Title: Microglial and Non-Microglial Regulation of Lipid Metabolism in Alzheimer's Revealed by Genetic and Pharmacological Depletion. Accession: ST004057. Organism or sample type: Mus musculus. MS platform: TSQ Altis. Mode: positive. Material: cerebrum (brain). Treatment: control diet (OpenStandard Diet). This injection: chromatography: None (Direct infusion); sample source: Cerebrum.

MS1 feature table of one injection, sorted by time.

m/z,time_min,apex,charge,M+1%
536.7,0.06,2.1e5,-,-
579.9,0.06,2.0e5,-,-
521.7,0.07,2.2e5,-,-
623.1,0.07,2.0e5,-,-
598.9,0.11,4.8e5,-,-
497.2,0.11,4.0e5,-,-
569.5,0.12,6.0e5,-,-
589.0,0.12,1.8e5,-,-
516.5,0.15,1.1e6,-,-
719.5,0.15,9.6e4,-,-
706.9,0.15,7.6e4,-,-
618.6,0.16,5.6e5,-,-
558.3,0.16,2.4e5,-,-
601.2,0.16,2.0e5,-,-
766.8,0.16,4.1e4,-,-
779.7,0.16,3.0e4,-,-
599.3,0.17,6.2e5,-,-
609.0,0.17,1.3e5,-,-
538.9,0.17,1.2e5,-,-
500.2,0.19,3.7e5,-,-
513.0,0.19,2.4e5,-,-
590.1,0.21,1.6e5,-,-
523.0,0.22,2.0e5,-,-
617.9,0.23,3.4e5,-,-
558.9,0.23,1.6e5,-,-
